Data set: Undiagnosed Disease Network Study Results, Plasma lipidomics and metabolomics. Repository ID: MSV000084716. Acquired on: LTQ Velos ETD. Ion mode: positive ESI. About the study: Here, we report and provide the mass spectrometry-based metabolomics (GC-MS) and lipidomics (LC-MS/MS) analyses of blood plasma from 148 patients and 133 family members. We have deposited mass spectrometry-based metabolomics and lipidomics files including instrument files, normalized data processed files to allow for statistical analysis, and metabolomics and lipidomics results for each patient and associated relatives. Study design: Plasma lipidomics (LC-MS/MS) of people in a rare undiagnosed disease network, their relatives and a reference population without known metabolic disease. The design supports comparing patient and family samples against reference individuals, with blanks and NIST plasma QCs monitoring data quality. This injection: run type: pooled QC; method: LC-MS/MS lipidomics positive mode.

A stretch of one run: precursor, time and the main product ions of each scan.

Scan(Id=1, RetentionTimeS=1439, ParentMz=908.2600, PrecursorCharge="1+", mz_values=[149.045, 221.084, 225.043, 281.051, 285.010, 299.062, 341.017, 342.018, 343.016, 355.070, 356.070, 357.067, 359.028, 361.026], intensity_values=[0.81, 0.96, 0.57, 0.63, 0.34, 0.49, 0.83, 0.37, 0.47, 1.00, 0.52, 0.60, 0.71, 0.34])

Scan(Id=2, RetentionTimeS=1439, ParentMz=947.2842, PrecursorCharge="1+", mz_values=[505.387, 645.483, 757.543, 809.806, 846.842, 858.851, 881.189, 883.658, 884.581, 908.771, 910.594, 911.785, 928.869, 929.929], intensity_values=[0.70, 0.48, 0.60, 0.55, 0.56, 0.46, 0.79, 0.59, 0.63, 0.48, 0.55, 1.00, 0.97, 0.62])

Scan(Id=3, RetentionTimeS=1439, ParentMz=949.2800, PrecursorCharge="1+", mz_values=[309.255, 549.777, 626.389, 638.322, 711.718, 733.521, 763.652, 889.828, 890.452, 899.703, 910.417, 912.585, 930.543, 931.736], intensity_values=[0.30, 0.25, 0.44, 0.28, 0.34, 0.28, 0.37, 0.95, 0.54, 0.41, 0.31, 0.33, 0.23, 1.00])

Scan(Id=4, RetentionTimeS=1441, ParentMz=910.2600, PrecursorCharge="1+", mz_values=[341.015, 342.000, 343.053, 344.021, 355.008, 356.026, 357.035, 358.002, 359.050, 429.041, 430.032, 431.016, 432.010, 433.058], intensity_values=[0.16, 0.15, 0.29, 0.14, 0.32, 0.28, 0.49, 0.16, 0.11, 0.33, 0.50, 1.00, 0.43, 0.36])

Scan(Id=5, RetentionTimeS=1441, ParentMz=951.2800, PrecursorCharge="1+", mz_values=[367.184, 548.594, 549.602, 572.503, 573.517, 621.956, 625.847, 866.779, 890.428, 893.701, 912.558, 915.902, 923.320, 933.720], intensity_values=[0.25, 0.77, 0.43, 0.27, 0.51, 0.31, 0.27, 1.00, 0.92, 0.63, 0.39, 0.30, 0.30, 0.96])

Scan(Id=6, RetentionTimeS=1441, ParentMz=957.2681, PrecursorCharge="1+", mz_values=[252.269, 264.269, 265.272, 282.279, 368.390, 614.626, 616.638, 632.628, 633.645, 910.656], intensity_values=[0.11, 1.00, 0.10, 0.12, 0.02, 0.03, 0.05, 0.06, 0.02, 0.02])

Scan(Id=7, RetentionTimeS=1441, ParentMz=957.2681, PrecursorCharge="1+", mz_values=[264.228, 265.310, 574.546, 614.643, 615.627, 616.659, 617.611, 632.607, 633.587, 794.625, 897.590, 910.739, 938.707, 939.740], intensity_values=[0.84, 0.10, 0.07, 1.00, 0.30, 0.20, 0.08, 0.84, 0.37, 0.12, 0.08, 0.11, 0.10, 0.09])

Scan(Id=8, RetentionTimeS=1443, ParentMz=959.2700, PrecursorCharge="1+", mz_values=[574.723, 615.550, 616.547, 634.712, 869.627, 874.596, 898.716, 900.607, 912.571, 913.745, 922.546, 940.676, 941.698, 950.338], intensity_values=[0.25, 0.24, 0.28, 0.40, 0.25, 0.49, 0.23, 0.73, 0.26, 0.23, 0.23, 1.00, 0.88, 0.28])

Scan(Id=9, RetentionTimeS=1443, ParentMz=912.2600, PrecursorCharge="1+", mz_values=[149.045, 221.084, 223.081, 281.051, 282.051, 283.046, 301.059, 342.019, 343.015, 345.016, 357.068, 358.067, 360.029, 361.027], intensity_values=[0.55, 0.68, 0.67, 0.41, 0.45, 0.42, 0.45, 0.44, 1.00, 0.43, 0.72, 0.56, 0.42, 0.66])

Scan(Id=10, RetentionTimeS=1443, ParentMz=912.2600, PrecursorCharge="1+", mz_values=[342.990, 343.982, 345.062, 355.042, 356.014, 357.025, 358.037, 359.018, 429.059, 430.034, 431.036, 432.036, 433.014, 434.031], intensity_values=[0.37, 0.21, 0.19, 0.23, 0.20, 0.55, 0.32, 0.33, 0.21, 0.36, 1.00, 0.79, 0.95, 0.34])

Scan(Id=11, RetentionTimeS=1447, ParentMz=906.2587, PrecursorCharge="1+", mz_values=[149.045, 184.073, 221.084, 225.043, 239.095, 281.051, 285.010, 299.061, 341.018, 355.070, 359.029, 400.985, 415.037, 429.089], intensity_values=[0.49, 0.15, 0.73, 0.38, 0.21, 0.49, 0.27, 0.35, 0.81, 1.00, 0.61, 0.18, 0.16, 0.31])

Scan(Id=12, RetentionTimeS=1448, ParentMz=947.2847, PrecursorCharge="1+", mz_values=[631.655, 708.291, 812.441, 820.141, 827.521, 843.549, 879.651, 884.600, 886.707, 911.395, 928.682, 929.649, 938.769, 944.880], intensity_values=[0.25, 0.22, 0.25, 0.41, 0.16, 0.19, 0.16, 0.19, 0.30, 0.47, 1.00, 0.32, 0.43, 0.41])

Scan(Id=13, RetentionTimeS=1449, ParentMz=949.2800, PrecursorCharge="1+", mz_values=[341.197, 374.276, 381.302, 429.118, 633.398, 671.371, 696.094, 815.741, 830.498, 863.615, 864.513, 880.864, 912.532, 930.646], intensity_values=[0.41, 0.40, 0.85, 0.39, 1.00, 0.38, 0.39, 0.46, 0.40, 0.54, 0.60, 0.56, 0.48, 0.41])

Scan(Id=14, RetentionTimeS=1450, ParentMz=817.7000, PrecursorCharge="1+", mz_values=[184.027, 185.013, 186.009, 799.646], intensity_values=[1.00, 0.28, 0.09, 0.32])

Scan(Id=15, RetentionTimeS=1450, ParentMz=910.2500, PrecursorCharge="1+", mz_values=[149.045, 221.085, 223.079, 225.043, 281.052, 283.047, 341.015, 342.016, 343.015, 355.068, 356.070, 357.067, 359.031, 361.026], intensity_values=[1.00, 0.95, 0.46, 0.49, 0.52, 0.38, 0.53, 0.37, 0.61, 0.54, 0.63, 0.92, 0.43, 0.73])

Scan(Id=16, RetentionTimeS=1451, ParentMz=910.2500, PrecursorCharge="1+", mz_values=[281.092, 343.058, 355.047, 356.148, 357.054, 358.098, 429.123, 430.097, 431.142, 432.196, 433.172, 635.422, 891.669, 892.743], intensity_values=[0.20, 0.28, 0.38, 0.32, 0.38, 0.29, 0.43, 0.50, 1.00, 0.51, 0.47, 0.25, 0.22, 0.25])

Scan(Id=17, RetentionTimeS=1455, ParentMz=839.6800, mz_values=[146.982, 634.642, 654.616, 655.619, 656.623, 779.612, 780.615, 839.690], intensity_values=[0.08, 0.02, 0.08, 0.31, 0.82, 0.22, 1.00, 0.20])

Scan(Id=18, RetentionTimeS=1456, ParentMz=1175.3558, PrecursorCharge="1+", mz_values=[163.063, 215.775, 223.066, 237.079, 238.080, 239.077, 289.098, 311.096, 361.807, 404.275, 451.774, 481.954, 482.884, 981.574], intensity_values=[0.04, 0.04, 0.08, 1.00, 0.20, 0.15, 0.04, 0.08, 0.04, 0.05, 0.04, 0.05, 0.05, 0.04])

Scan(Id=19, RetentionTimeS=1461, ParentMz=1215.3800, mz_values=[837.666, 840.865, 869.077, 879.741, 901.697, 982.890, 1127.067, 1146.628, 1166.893, 1169.052, 1174.652, 1179.552, 1189.135, 1197.738], intensity_values=[0.69, 0.36, 0.44, 0.58, 0.44, 0.39, 0.57, 0.66, 1.00, 0.73, 0.32, 0.47, 0.33, 0.99])

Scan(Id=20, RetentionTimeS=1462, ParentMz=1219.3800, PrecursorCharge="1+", mz_values=[343.235, 756.955, 885.625, 1057.702, 1083.622, 1130.781, 1133.043, 1164.829, 1166.723, 1173.042, 1180.821, 1189.154, 1200.743, 1201.865], intensity_values=[0.64, 0.37, 0.37, 0.24, 0.71, 0.32, 0.24, 0.27, 0.64, 1.00, 0.23, 0.21, 0.96, 0.67])

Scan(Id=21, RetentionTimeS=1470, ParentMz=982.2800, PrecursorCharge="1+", mz_values=[149.045, 221.084, 225.043, 281.051, 285.010, 299.061, 341.017, 342.018, 343.016, 355.070, 356.070, 357.067, 359.029, 361.026], intensity_values=[1.00, 0.94, 0.56, 0.92, 0.30, 0.65, 0.81, 0.33, 0.31, 0.68, 0.37, 0.36, 0.59, 0.30])

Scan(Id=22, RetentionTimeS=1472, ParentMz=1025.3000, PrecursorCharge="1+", mz_values=[583.517, 593.367, 635.553, 681.510, 715.464, 805.236, 866.527, 877.823, 938.898, 953.969, 967.873, 988.598, 1006.725, 1007.885], intensity_values=[0.80, 0.25, 0.71, 0.64, 0.64, 0.43, 0.66, 0.48, 0.45, 0.38, 0.37, 0.48, 1.00, 0.35])

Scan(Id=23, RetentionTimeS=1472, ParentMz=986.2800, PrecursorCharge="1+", mz_values=[281.025, 282.025, 283.027, 284.114, 342.982, 357.044, 358.069, 430.048, 431.060, 432.066, 433.061, 505.044, 506.057, 507.043], intensity_values=[0.42, 0.40, 0.75, 0.45, 0.40, 0.48, 0.32, 0.45, 1.00, 0.61, 0.76, 0.50, 0.55, 0.73])

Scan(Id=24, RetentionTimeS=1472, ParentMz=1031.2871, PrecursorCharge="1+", mz_values=[574.524, 593.358, 670.870, 751.425, 752.592, 755.230, 811.829, 894.378, 902.775, 939.600, 972.548, 989.723, 990.704, 999.888], intensity_values=[0.58, 0.32, 0.66, 0.34, 0.69, 0.61, 0.37, 0.58, 0.44, 0.33, 1.00, 0.42, 0.48, 0.58])

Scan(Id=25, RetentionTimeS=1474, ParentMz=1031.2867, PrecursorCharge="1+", mz_values=[362.207, 574.414, 721.500, 769.615, 838.000, 839.756, 871.787, 881.908, 898.010, 901.816, 970.678, 995.283, 1012.888, 1013.876], intensity_values=[0.72, 0.31, 0.34, 0.33, 0.37, 1.00, 0.38, 0.41, 0.44, 0.33, 1.00, 0.44, 0.57, 0.50])

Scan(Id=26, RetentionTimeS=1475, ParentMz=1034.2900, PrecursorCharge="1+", mz_values=[264.277, 268.191, 713.577, 838.677, 852.622, 973.885, 975.610, 985.743, 991.751, 998.603, 1000.727, 1001.798, 1016.886, 1018.649], intensity_values=[0.34, 0.25, 0.25, 0.30, 0.49, 0.27, 0.27, 0.86, 0.26, 0.41, 1.00, 0.49, 0.86, 0.30])

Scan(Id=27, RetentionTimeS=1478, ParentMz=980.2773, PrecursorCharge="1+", mz_values=[147.066, 149.045, 221.084, 225.043, 239.095, 281.051, 285.010, 299.062, 341.018, 344.976, 355.070, 359.029, 415.037, 429.088], intensity_values=[0.20, 0.68, 0.83, 0.52, 0.31, 1.00, 0.30, 0.76, 0.96, 0.18, 0.83, 0.75, 0.46, 0.26])

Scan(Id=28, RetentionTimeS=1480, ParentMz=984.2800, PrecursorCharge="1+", mz_values=[281.048, 282.066, 283.026, 340.955, 342.866, 357.133, 429.135, 429.982, 430.999, 432.093, 433.072, 504.026, 504.992, 506.039], intensity_values=[0.87, 0.53, 0.65, 0.51, 0.44, 0.47, 0.51, 0.62, 1.00, 0.58, 0.55, 0.47, 0.87, 0.56])

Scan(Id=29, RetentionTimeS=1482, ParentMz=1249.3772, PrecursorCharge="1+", mz_values=[154.834, 163.060, 223.064, 225.042, 237.079, 238.080, 239.076, 272.728, 311.100, 429.773, 735.040, 753.478, 980.981, 1185.517], intensity_values=[0.03, 0.05, 0.09, 0.04, 1.00, 0.19, 0.13, 0.03, 0.06, 0.03, 0.03, 0.03, 0.03, 0.03])

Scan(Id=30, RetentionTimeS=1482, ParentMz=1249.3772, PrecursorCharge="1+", mz_values=[163.060, 207.069, 221.084, 223.064, 225.043, 237.079, 238.080, 281.052, 311.096, 512.070], intensity_values=[0.06, 0.03, 0.03, 0.12, 0.04, 1.00, 0.19, 0.03, 0.05, 0.02])

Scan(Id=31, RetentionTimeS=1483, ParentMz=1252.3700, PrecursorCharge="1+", mz_values=[149.045, 163.061, 164.081, 223.064, 225.047, 237.079, 238.081, 239.076, 240.078, 311.101, 391.288, 1011.385, 1027.984, 1029.318], intensity_values=[0.07, 0.08, 0.04, 0.10, 0.05, 1.00, 0.30, 0.22, 0.05, 0.05, 0.04, 0.03, 0.04, 0.04])

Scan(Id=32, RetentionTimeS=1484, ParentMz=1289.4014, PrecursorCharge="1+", mz_values=[646.496, 819.814, 827.663, 829.689, 879.505, 929.820, 942.134, 1153.058, 1177.922, 1225.296, 1230.834, 1238.167, 1239.488, 1272.156], intensity_values=[0.18, 0.22, 0.20, 0.23, 0.38, 0.18, 0.38, 0.23, 0.20, 0.68, 1.00, 0.50, 0.29, 0.19])

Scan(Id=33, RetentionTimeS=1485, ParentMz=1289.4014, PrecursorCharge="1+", mz_values=[713.713, 851.883, 976.393, 977.777, 1020.659, 1056.882, 1151.688, 1156.609, 1178.878, 1228.651, 1230.314, 1238.812, 1258.968, 1271.194], intensity_values=[0.64, 0.26, 0.32, 0.28, 0.33, 0.25, 0.24, 0.32, 0.25, 0.29, 0.32, 0.32, 0.25, 1.00])

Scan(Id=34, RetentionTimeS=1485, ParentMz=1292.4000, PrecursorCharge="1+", mz_values=[834.613, 879.663, 880.623, 931.552, 1012.543, 1050.286, 1191.854, 1234.037, 1237.698, 1238.699, 1251.534, 1261.590, 1262.616, 1273.911], intensity_values=[0.22, 0.31, 0.14, 0.14, 0.14, 0.12, 0.09, 0.13, 0.23, 0.12, 0.22, 0.11, 0.12, 1.00])

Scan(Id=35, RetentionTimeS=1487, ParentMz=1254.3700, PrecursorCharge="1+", mz_values=[909.246, 980.104, 981.133, 982.041, 983.121, 1203.527, 1204.534, 1205.187, 1235.889], intensity_values=[0.03, 0.03, 0.10, 0.05, 0.05, 0.03, 0.48, 1.00, 0.03])

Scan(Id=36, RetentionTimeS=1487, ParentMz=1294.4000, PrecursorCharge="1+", mz_values=[633.520, 1041.746, 1042.829, 1082.840, 1098.923, 1156.336, 1160.616, 1231.420, 1233.879, 1235.744, 1245.589, 1275.683, 1276.513, 1277.117], intensity_values=[0.56, 1.00, 0.99, 0.43, 0.44, 0.42, 0.53, 0.52, 0.72, 0.74, 0.47, 0.92, 0.63, 0.62])

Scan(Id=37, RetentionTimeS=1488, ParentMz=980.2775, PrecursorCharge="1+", mz_values=[147.066, 149.045, 221.084, 225.043, 239.095, 281.051, 285.010, 299.061, 341.018, 355.071, 359.029, 400.987, 415.036, 429.089], intensity_values=[0.18, 0.66, 0.78, 0.41, 0.32, 1.00, 0.18, 0.66, 0.84, 0.86, 0.57, 0.19, 0.42, 0.18])

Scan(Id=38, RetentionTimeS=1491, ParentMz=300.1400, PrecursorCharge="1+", mz_values=[102.097, 173.172, 213.022, 234.160, 240.056, 240.988, 246.276, 256.203, 258.176, 267.958, 272.041, 282.320, 283.212, 288.011], intensity_values=[0.13, 0.19, 0.26, 0.10, 0.49, 0.17, 0.23, 0.14, 0.22, 0.12, 0.14, 0.73, 1.00, 0.29])

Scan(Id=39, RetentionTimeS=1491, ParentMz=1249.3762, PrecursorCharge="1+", mz_values=[92.021, 148.030, 223.064, 237.079, 238.079, 239.077, 274.127, 309.015, 370.260, 438.841, 452.187, 474.047, 532.301, 804.662], intensity_values=[0.07, 0.07, 0.10, 1.00, 0.23, 0.11, 0.06, 0.07, 0.06, 0.07, 0.06, 0.06, 0.06, 0.07])

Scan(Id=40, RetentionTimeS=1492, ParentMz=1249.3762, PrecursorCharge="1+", mz_values=[682.319, 755.396, 978.226, 1198.391, 1199.544, 1200.293], intensity_values=[0.04, 0.03, 0.14, 0.03, 0.27, 1.00])

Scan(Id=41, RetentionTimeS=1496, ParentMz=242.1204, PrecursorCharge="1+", mz_values=[98.124, 168.816, 181.949, 182.976, 200.090, 215.168, 223.242, 224.219, 225.257], intensity_values=[0.03, 0.06, 1.00, 0.13, 0.09, 0.03, 0.06, 0.17, 0.11])

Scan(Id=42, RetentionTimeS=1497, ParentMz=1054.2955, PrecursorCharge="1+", mz_values=[149.045, 221.084, 225.043, 239.095, 281.051, 282.051, 285.009, 299.062, 341.018, 342.018, 355.070, 356.071, 359.029, 415.037], intensity_values=[0.89, 1.00, 0.57, 0.31, 0.92, 0.33, 0.35, 0.73, 0.58, 0.27, 0.96, 0.51, 0.49, 0.32])

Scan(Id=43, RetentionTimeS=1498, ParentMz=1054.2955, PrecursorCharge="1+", mz_values=[147.066, 149.045, 221.084, 225.043, 239.095, 266.999, 281.051, 285.010, 299.062, 341.018, 355.070, 359.029, 400.984, 415.037], intensity_values=[0.16, 0.61, 0.83, 0.51, 0.26, 0.18, 0.82, 0.35, 0.59, 0.61, 1.00, 0.46, 0.19, 0.33])

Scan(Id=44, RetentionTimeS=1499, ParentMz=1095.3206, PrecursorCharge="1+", mz_values=[505.316, 579.577, 626.512, 814.919, 862.875, 909.298, 952.392, 977.741, 1008.139, 1034.050, 1035.709, 1036.749, 1074.867, 1075.927], intensity_values=[0.30, 0.37, 0.41, 0.26, 0.74, 0.90, 0.42, 0.31, 0.31, 0.43, 0.25, 1.00, 0.64, 0.99])

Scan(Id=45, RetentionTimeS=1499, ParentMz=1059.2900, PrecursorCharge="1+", mz_values=[149.045, 221.084, 222.085, 223.081, 225.043, 281.051, 282.050, 283.048, 299.061, 343.016, 355.069, 356.071, 357.067, 358.068], intensity_values=[1.00, 0.95, 0.38, 0.40, 0.59, 0.62, 0.48, 0.58, 0.44, 0.49, 0.53, 0.44, 0.75, 0.37])

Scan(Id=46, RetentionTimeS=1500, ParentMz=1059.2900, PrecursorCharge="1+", mz_values=[268.986, 280.959, 282.002, 283.003, 355.010, 355.968, 356.980, 357.992, 358.997, 430.021, 431.023, 432.011, 505.012, 506.091], intensity_values=[0.22, 0.35, 0.28, 0.36, 0.58, 0.62, 1.00, 0.56, 0.21, 0.28, 0.41, 0.37, 0.26, 0.24])

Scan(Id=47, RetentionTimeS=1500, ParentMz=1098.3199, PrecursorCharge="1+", mz_values=[672.385, 770.063, 798.021, 825.723, 831.629, 907.913, 964.813, 966.781, 1038.357, 1074.826, 1076.222, 1077.984, 1079.868, 1081.896], intensity_values=[0.52, 0.26, 0.54, 0.24, 0.35, 0.38, 0.35, 0.51, 0.28, 0.56, 0.50, 0.28, 1.00, 0.44])

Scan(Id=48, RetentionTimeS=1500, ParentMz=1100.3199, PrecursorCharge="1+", mz_values=[829.001, 868.038, 870.136, 923.837, 952.989, 963.698, 971.128, 1040.036, 1041.187, 1063.845, 1075.007, 1082.144, 1082.992, 1083.924], intensity_values=[0.33, 0.24, 0.26, 0.45, 0.26, 0.56, 0.39, 0.95, 0.95, 0.54, 0.78, 1.00, 0.42, 0.63])

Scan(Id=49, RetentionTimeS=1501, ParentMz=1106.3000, mz_values=[674.484, 703.004, 761.538, 789.739, 867.804, 911.624, 931.825, 975.738, 1059.946, 1061.850, 1075.104, 1076.043, 1087.771, 1088.771], intensity_values=[0.22, 0.36, 0.66, 0.32, 0.22, 0.30, 0.56, 0.49, 0.35, 0.35, 0.34, 0.39, 0.65, 1.00])

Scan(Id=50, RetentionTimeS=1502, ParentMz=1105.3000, mz_values=[465.515, 466.517, 759.494, 760.555, 969.704, 1006.636, 1045.160, 1069.204, 1070.031, 1074.765, 1075.645, 1077.681, 1086.739, 1087.623], intensity_values=[0.32, 0.39, 0.70, 1.00, 0.30, 0.51, 0.42, 0.39, 0.34, 0.62, 0.47, 0.38, 0.32, 0.51])

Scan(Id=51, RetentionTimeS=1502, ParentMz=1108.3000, mz_values=[811.656, 988.464, 994.239, 1020.838, 1023.627, 1031.681, 1045.950, 1047.899, 1048.627, 1049.969, 1050.810, 1074.759, 1076.022, 1077.528], intensity_values=[0.23, 0.34, 0.24, 0.56, 0.24, 0.47, 0.49, 0.24, 0.31, 0.48, 0.38, 1.00, 0.91, 0.46])

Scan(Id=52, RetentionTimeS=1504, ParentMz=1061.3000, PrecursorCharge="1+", mz_values=[149.045, 221.085, 223.080, 225.042, 281.052, 283.049, 355.069, 356.070, 357.068, 358.066, 1045.218, 1046.227], intensity_values=[0.80, 0.65, 0.45, 0.48, 0.47, 0.68, 0.40, 0.46, 0.81, 0.49, 0.66, 1.00])

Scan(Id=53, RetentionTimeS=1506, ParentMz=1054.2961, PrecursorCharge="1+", mz_values=[147.066, 149.045, 221.084, 225.043, 239.096, 281.051, 282.052, 285.010, 299.062, 300.061, 341.017, 355.070, 356.071, 359.029], intensity_values=[0.26, 0.72, 0.84, 0.55, 0.26, 0.85, 0.32, 0.39, 0.63, 0.25, 0.62, 1.00, 0.44, 0.47])

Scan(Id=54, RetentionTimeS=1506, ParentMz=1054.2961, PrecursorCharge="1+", mz_values=[147.065, 149.045, 221.084, 225.043, 239.095, 266.999, 281.051, 285.010, 299.062, 341.017, 355.070, 359.029, 400.984, 415.036], intensity_values=[0.15, 0.67, 0.81, 0.50, 0.23, 0.17, 0.81, 0.34, 0.64, 0.56, 1.00, 0.44, 0.18, 0.32])

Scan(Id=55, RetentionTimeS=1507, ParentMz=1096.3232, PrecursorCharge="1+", mz_values=[417.358, 488.302, 558.847, 600.333, 770.691, 950.045, 951.707, 995.518, 1036.918, 1037.670, 1050.128, 1061.966, 1067.904, 1077.150], intensity_values=[0.59, 0.73, 0.72, 0.72, 0.52, 0.94, 0.79, 0.74, 0.97, 0.92, 0.51, 0.48, 0.50, 1.00])

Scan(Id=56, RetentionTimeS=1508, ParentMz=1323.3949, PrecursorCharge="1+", mz_values=[207.028, 207.067, 211.836, 223.064, 225.043, 237.079, 238.079, 239.077, 270.707, 566.922, 689.153, 733.329, 841.289, 1174.829], intensity_values=[0.04, 0.03, 0.03, 0.10, 0.04, 1.00, 0.21, 0.10, 0.03, 0.03, 0.03, 0.03, 0.03, 0.03])

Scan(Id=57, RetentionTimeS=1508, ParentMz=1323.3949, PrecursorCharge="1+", mz_values=[132.156, 157.934, 163.060, 211.778, 223.063, 225.044, 237.079, 238.080, 284.277, 503.364, 1023.641, 1082.876, 1111.772, 1184.478], intensity_values=[0.03, 0.04, 0.05, 0.03, 0.10, 0.04, 1.00, 0.14, 0.03, 0.04, 0.03, 0.03, 0.03, 0.03])

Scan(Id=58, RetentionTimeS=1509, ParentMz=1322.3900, mz_values=[607.229, 681.171, 829.313, 903.304, 977.227, 1051.095, 1271.507, 1272.683, 1273.288], intensity_values=[0.02, 0.02, 0.04, 0.02, 0.05, 0.18, 0.02, 0.41, 1.00])

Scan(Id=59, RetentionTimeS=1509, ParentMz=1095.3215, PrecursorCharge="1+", mz_values=[545.437, 813.767, 823.052, 905.894, 916.564, 960.344, 965.814, 1035.028, 1035.929, 1037.772, 1038.714, 1075.902, 1077.582, 1078.703], intensity_values=[0.15, 0.15, 0.19, 0.14, 0.17, 0.23, 0.16, 0.22, 0.55, 0.26, 0.18, 0.20, 1.00, 0.26])

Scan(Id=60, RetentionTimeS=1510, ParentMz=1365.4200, mz_values=[898.502, 911.884, 1085.855, 1134.863, 1155.967, 1192.026, 1304.955, 1305.956, 1307.967, 1313.032, 1318.179, 1346.670, 1347.304, 1348.292], intensity_values=[0.67, 0.54, 0.44, 0.41, 0.40, 1.00, 0.33, 0.50, 0.82, 0.37, 0.45, 0.94, 0.55, 0.40])

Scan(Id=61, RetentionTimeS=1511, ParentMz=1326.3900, mz_values=[312.056, 685.331, 980.306, 1053.247, 1054.334, 1055.283, 1275.442, 1276.759, 1277.428], intensity_values=[0.02, 0.02, 0.02, 0.04, 0.05, 0.10, 0.04, 0.50, 1.00])

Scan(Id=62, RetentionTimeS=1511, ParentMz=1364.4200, mz_values=[601.374, 715.352, 905.506, 1024.181, 1127.686, 1220.264, 1244.129, 1247.844, 1262.032, 1296.877, 1303.496, 1345.901, 1346.571, 1347.488], intensity_values=[0.16, 0.24, 0.17, 0.24, 0.26, 0.34, 0.21, 0.70, 0.18, 0.26, 0.18, 1.00, 0.39, 0.20])

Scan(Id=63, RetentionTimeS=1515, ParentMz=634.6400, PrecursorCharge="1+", mz_values=[252.269, 253.272, 254.276, 264.269, 265.272, 266.276, 282.279, 283.282, 284.286, 368.389, 369.392, 616.638, 634.644], intensity_values=[0.10, 0.12, 0.03, 0.75, 1.00, 0.27, 0.16, 0.24, 0.07, 0.11, 0.03, 0.19, 0.06])

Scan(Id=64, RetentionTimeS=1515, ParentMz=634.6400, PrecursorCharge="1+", mz_values=[264.241, 265.242, 266.225, 282.265, 283.260, 284.262, 368.367, 369.353, 370.357, 603.627, 604.600, 614.664, 615.759, 616.608], intensity_values=[0.34, 0.43, 0.25, 0.04, 0.05, 0.03, 0.04, 0.03, 0.02, 0.03, 0.13, 0.02, 0.22, 1.00])

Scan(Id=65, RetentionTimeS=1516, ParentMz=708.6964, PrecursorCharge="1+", mz_values=[409.319, 411.231, 523.429, 575.503, 603.467, 632.552, 645.474, 650.521, 651.306, 672.594, 673.533, 689.587, 690.609, 691.498], intensity_values=[0.10, 0.21, 0.12, 0.07, 0.08, 1.00, 0.06, 0.57, 0.06, 0.10, 0.14, 0.09, 0.63, 0.40])

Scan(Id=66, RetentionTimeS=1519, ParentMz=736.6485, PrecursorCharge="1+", mz_values=[437.330, 439.341, 463.353, 465.348, 491.352, 493.403, 519.401, 521.408, 547.433, 549.420, 575.454, 603.485, 701.464, 719.526], intensity_values=[0.37, 1.00, 0.57, 0.24, 0.34, 0.07, 0.36, 0.11, 0.32, 0.17, 0.60, 0.10, 0.26, 0.28])

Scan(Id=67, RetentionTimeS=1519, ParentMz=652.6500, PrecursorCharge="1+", mz_values=[266.284, 268.300, 280.300, 282.314, 284.296, 298.311, 302.306, 309.278, 316.320, 354.373, 368.390, 616.639, 634.650], intensity_values=[0.03, 0.06, 0.10, 0.04, 0.11, 0.25, 0.03, 0.05, 0.04, 0.10, 0.04, 0.06, 1.00])

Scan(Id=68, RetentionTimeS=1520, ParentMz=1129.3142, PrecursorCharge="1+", mz_values=[149.045, 221.084, 225.043, 239.095, 281.051, 282.052, 285.010, 299.062, 341.018, 342.018, 355.070, 356.071, 357.069, 359.029], intensity_values=[0.85, 1.00, 0.74, 0.33, 0.79, 0.25, 0.42, 0.55, 0.70, 0.25, 0.84, 0.32, 0.26, 0.54])

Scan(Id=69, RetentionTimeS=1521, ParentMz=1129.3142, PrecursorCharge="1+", mz_values=[149.045, 221.084, 225.043, 239.095, 281.051, 282.052, 285.010, 299.062, 341.018, 342.018, 355.070, 356.070, 359.029, 415.036], intensity_values=[0.79, 1.00, 0.66, 0.34, 0.79, 0.25, 0.44, 0.63, 0.73, 0.27, 0.83, 0.39, 0.57, 0.25])

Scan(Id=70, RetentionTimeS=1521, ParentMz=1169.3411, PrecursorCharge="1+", mz_values=[399.272, 427.157, 909.891, 996.084, 1050.404, 1065.895, 1069.126, 1079.889, 1085.847, 1121.400, 1126.637, 1151.673, 1152.564, 1153.639], intensity_values=[0.23, 0.12, 0.12, 0.09, 0.12, 0.16, 0.13, 0.09, 0.21, 0.17, 0.15, 1.00, 0.47, 0.23])

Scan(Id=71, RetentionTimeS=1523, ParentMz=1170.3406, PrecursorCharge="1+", mz_values=[415.913, 838.750, 920.824, 1112.505, 1115.190, 1122.803, 1155.936], intensity_values=[0.35, 0.16, 0.10, 1.00, 0.86, 0.08, 0.16])

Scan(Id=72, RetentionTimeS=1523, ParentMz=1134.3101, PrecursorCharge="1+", mz_values=[280.975, 282.967, 340.929, 342.948, 355.016, 355.978, 356.982, 358.043, 359.062, 428.969, 430.013, 431.001, 431.983, 433.018], intensity_values=[0.27, 0.30, 0.28, 0.36, 0.62, 0.53, 0.98, 0.46, 0.43, 0.52, 0.57, 1.00, 0.76, 0.65])

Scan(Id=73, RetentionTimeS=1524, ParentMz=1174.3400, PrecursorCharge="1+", mz_values=[346.859, 429.881, 940.712, 951.951, 1045.770, 1072.681, 1115.984, 1123.187, 1125.373, 1129.790, 1133.856, 1138.776, 1156.034, 1158.119], intensity_values=[0.28, 0.52, 0.29, 0.15, 0.82, 0.54, 0.44, 0.24, 1.00, 0.39, 0.24, 0.32, 0.24, 0.11])

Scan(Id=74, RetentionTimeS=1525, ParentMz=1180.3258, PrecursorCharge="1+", mz_values=[562.289, 861.528, 908.973, 929.584, 997.926, 1004.872, 1021.058, 1051.210, 1054.529, 1105.621, 1145.165, 1149.811, 1162.974, 1164.090], intensity_values=[0.52, 0.45, 0.48, 0.45, 0.59, 0.52, 0.48, 0.67, 0.48, 0.47, 1.00, 0.97, 0.44, 0.77])

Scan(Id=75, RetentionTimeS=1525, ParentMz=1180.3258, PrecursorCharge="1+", mz_values=[326.998, 964.122, 977.939, 991.974, 1007.746, 1080.130, 1106.634, 1114.096, 1117.142, 1120.021, 1121.250, 1122.190, 1162.064, 1163.021], intensity_values=[0.44, 0.26, 0.38, 0.49, 0.29, 0.27, 0.33, 0.26, 0.28, 0.71, 0.32, 0.33, 1.00, 0.46])

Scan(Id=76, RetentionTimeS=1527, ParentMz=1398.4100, mz_values=[1053.294, 1126.228, 1127.317, 1348.510, 1349.281], intensity_values=[0.04, 0.04, 0.11, 0.29, 1.00])

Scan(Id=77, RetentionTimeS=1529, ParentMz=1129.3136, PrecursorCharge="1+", mz_values=[149.045, 221.084, 225.043, 239.095, 281.051, 282.051, 285.009, 299.062, 341.018, 342.018, 355.070, 356.071, 359.029, 415.037], intensity_values=[0.82, 1.00, 0.68, 0.32, 0.83, 0.30, 0.48, 0.62, 0.76, 0.29, 0.86, 0.41, 0.72, 0.24])

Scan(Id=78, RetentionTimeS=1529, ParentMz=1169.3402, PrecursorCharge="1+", mz_values=[531.765, 697.698, 809.316, 919.537, 1047.021, 1093.356, 1124.743, 1131.590, 1152.866, 1153.829], intensity_values=[0.52, 0.38, 0.42, 1.00, 0.38, 0.58, 0.20, 0.42, 0.53, 0.69])

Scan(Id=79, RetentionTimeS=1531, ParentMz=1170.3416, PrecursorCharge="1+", mz_values=[892.815, 903.598, 941.867, 1037.838, 1095.981, 1107.941, 1109.884, 1110.732, 1127.243, 1133.824, 1134.688, 1137.730, 1151.990, 1152.737], intensity_values=[0.18, 0.12, 0.55, 0.33, 0.23, 0.25, 0.44, 0.28, 0.30, 0.15, 0.23, 0.26, 0.41, 1.00])

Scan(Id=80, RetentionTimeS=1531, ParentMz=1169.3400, mz_values=[605.366, 655.711, 773.428, 819.935, 843.660, 910.970, 921.879, 1082.050, 1109.877, 1121.143, 1133.056, 1138.540, 1150.947, 1151.750], intensity_values=[0.56, 0.37, 0.29, 0.30, 0.66, 0.50, 0.35, 0.34, 0.51, 0.43, 0.25, 0.45, 1.00, 0.80])

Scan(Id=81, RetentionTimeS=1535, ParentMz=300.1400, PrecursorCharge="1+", mz_values=[154.020, 161.995, 180.111, 182.058, 189.201, 200.030, 209.193, 211.149, 222.883, 240.044, 245.264, 281.208, 282.156, 283.244], intensity_values=[0.19, 0.18, 0.15, 0.06, 0.19, 0.06, 0.28, 0.18, 0.08, 0.18, 0.25, 0.07, 1.00, 0.60])

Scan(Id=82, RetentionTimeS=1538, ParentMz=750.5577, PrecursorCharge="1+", mz_values=[451.315, 453.366, 465.449, 477.369, 479.368, 491.388, 505.402, 533.436, 547.438, 549.440, 561.425, 575.457, 603.524, 733.609], intensity_values=[0.40, 1.00, 0.18, 0.39, 0.25, 0.38, 0.16, 0.14, 0.15, 0.18, 0.39, 0.53, 0.11, 0.25])

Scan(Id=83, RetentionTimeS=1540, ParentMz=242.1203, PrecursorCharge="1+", mz_values=[98.074, 121.106, 138.027, 169.023, 181.957, 183.070, 184.070, 200.093, 204.963, 206.071, 214.844, 223.158, 224.190, 225.234], intensity_values=[0.03, 0.02, 0.02, 0.05, 1.00, 0.16, 0.04, 0.06, 0.02, 0.03, 0.03, 0.02, 0.18, 0.03])

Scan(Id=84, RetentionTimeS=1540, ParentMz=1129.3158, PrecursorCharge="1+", mz_values=[147.066, 149.045, 221.085, 225.043, 239.095, 281.051, 285.009, 299.061, 341.017, 343.018, 355.069, 356.070, 359.028, 1111.848], intensity_values=[0.21, 0.68, 1.00, 0.50, 0.24, 0.81, 0.33, 0.51, 0.56, 0.22, 0.74, 0.25, 0.51, 0.28])

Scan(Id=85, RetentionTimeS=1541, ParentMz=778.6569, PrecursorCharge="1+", mz_values=[209.011, 221.048, 225.007, 227.022, 237.043, 239.059, 241.890, 243.015, 253.038, 255.053, 271.049, 479.403, 603.532, 654.613], intensity_values=[0.23, 0.61, 0.19, 0.14, 1.00, 0.56, 0.07, 0.08, 0.53, 0.18, 0.25, 0.09, 0.08, 0.18])

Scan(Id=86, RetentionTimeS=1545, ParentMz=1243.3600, mz_values=[835.666, 1035.543, 1110.632, 1111.819, 1180.718, 1183.646, 1184.900, 1194.700, 1200.717, 1220.152, 1224.883, 1225.932], intensity_values=[0.38, 0.17, 0.09, 0.05, 0.07, 0.17, 0.24, 0.13, 0.07, 0.12, 0.76, 1.00])

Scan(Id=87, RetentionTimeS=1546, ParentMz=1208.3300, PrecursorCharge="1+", mz_values=[281.013, 283.051, 343.019, 355.090, 356.107, 357.160, 358.192, 429.075, 430.080, 431.072, 432.141, 433.132, 505.217, 506.206], intensity_values=[0.44, 0.49, 0.47, 0.48, 0.43, 0.69, 0.33, 0.36, 0.52, 1.00, 0.62, 0.58, 0.48, 0.45])

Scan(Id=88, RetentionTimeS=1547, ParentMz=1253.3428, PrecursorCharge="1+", mz_values=[1010.109, 1021.178, 1041.783, 1121.866, 1123.375, 1155.182, 1163.678, 1182.089, 1209.733, 1212.952, 1225.478, 1235.747, 1236.737, 1237.557], intensity_values=[0.64, 0.30, 0.42, 0.37, 0.30, 0.46, 0.35, 0.69, 1.00, 0.47, 0.39, 0.33, 0.46, 0.44])

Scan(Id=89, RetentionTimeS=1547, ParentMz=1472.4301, mz_values=[386.003, 979.367, 1127.032, 1182.203, 1186.974, 1201.449, 1405.149, 1409.542, 1411.942, 1413.571, 1421.746, 1422.579, 1423.281, 1465.364], intensity_values=[0.11, 0.07, 0.07, 0.05, 0.17, 0.15, 0.06, 0.06, 0.08, 0.08, 0.13, 0.28, 1.00, 0.09])

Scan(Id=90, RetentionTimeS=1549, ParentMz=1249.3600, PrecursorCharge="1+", mz_values=[597.171, 685.513, 801.508, 827.432, 997.845, 1059.023, 1081.800, 1103.844, 1153.772, 1186.882, 1199.126, 1230.896, 1231.611, 1232.620], intensity_values=[0.29, 0.30, 0.27, 0.23, 0.30, 0.18, 0.31, 0.34, 0.45, 0.21, 0.25, 1.00, 0.19, 0.25])

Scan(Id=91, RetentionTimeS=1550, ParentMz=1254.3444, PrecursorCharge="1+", mz_values=[339.245, 732.947, 934.710, 1051.814, 1088.197, 1137.727, 1178.216, 1208.663, 1210.887, 1214.560, 1220.748, 1225.851, 1238.313, 1238.953], intensity_values=[0.60, 0.36, 0.41, 0.34, 0.34, 0.31, 0.32, 0.42, 0.33, 0.30, 0.55, 0.49, 1.00, 0.56])
